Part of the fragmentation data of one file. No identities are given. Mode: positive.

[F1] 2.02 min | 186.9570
++++ [>60%]: m/z 125.9884, 149.9543, 163.9420, 145.9304
+++ [25-60%]: m/z 143.9957
++ [5-25%]: m/z 128.9516, 163.9671, 141.9556, 186.9565, 121.0031, 159.9689, 113.9640, 147.0224, 149.0296, 172.0164, 135.9490, 167.9644, 173.0096, 118.9435, 129.9788, 141.9837, 144.9965, 146.9267, 149.0245, 106.9940, 169.9926, 126.9815, 116.9634, 148.9715, 166.9427, 168.9807, 141.9634, 164.9360, 117.9736, 118.9827, 165.9442

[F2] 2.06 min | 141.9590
++++ [>60%]: m/z 120.0231
+++ [25-60%]: m/z 102.9690
++ [5-25%]: m/z 102.0152, 125.9864, 113.9624, 128.0192, 120.9659, 131.9760
+ [<5%]: m/z 139.9902, 100.9605, 126.9554, 101.9563, 102.0070, 124.0472, 103.0529, 122.0207, 119.8779

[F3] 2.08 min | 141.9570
++++ [>60%]: m/z 106.9903
+++ [25-60%]: m/z 125.0008
++ [5-25%]: m/z 113.9616, 114.9729, 122.0099, 107.9956, 114.9650, 135.9487, 111.9636, 120.0229, 139.9861

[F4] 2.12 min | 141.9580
++++ [>60%]: m/z 120.0224, 102.0124
+++ [25-60%]: m/z 113.9638
++ [5-25%]: m/z 118.9654, 125.9867, 126.9546, 125.9635
+ [<5%]: m/z 123.0456, 121.0242, 100.9514, 102.9703, 128.0165, 113.9555, 100.9630, 139.9918, 126.9911

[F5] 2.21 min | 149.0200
++++ [>60%]: m/z 149.0219
+++ [25-60%]: m/z 130.0073, 130.9654, 106.9906
++ [5-25%]: m/z 131.0083, 128.0160, 130.0167, 120.0233, 110.0109, 125.0020, 111.9670
+ [<5%]: m/z 123.0238, 121.0356, 132.0118, 129.9467, 116.9845, 110.0077, 132.0002, 111.0129, 132.9993, 115.9760, 121.0065

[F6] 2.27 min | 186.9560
++++ [>60%]: m/z 149.9529
+++ [25-60%]: m/z 163.9394, 105.9623
++ [5-25%]: m/z 125.9860, 167.9614, 145.9316
+ [<5%]: m/z 167.9682, 113.9624, 128.9503, 135.9457, 151.9475, 164.9442, 149.0415, 117.9675, 159.9711, 143.9962, 145.9536, 181.9549, 121.0069, 148.9663, 164.0139, 161.1289, 167.0494, 147.9467, 171.9932, 163.9627, 160.9719, 124.9547, 127.8879, 118.9430, 126.9910, 142.9598, 143.0864, 147.0283, 132.8484, 148.9767

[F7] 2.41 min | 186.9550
++++ [>60%]: m/z 105.9628
++ [5-25%]: m/z 113.9634, 120.9655, 122.0032, 139.0107, 130.0064, 107.9040, 100.9605, 114.9689, 118.9626, 131.9292, 100.9340, 106.0620, 114.9391, 149.9605
+ [<5%]: m/z 102.0175, 120.0179, 131.9807, 132.9179, 158.0048

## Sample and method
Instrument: Xevo G2-S QTof
This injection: run type: blank; method: Xevo G2-S QTof, reverse phase C18, ESI positive
Study: Fungi from Brazilian Amazon
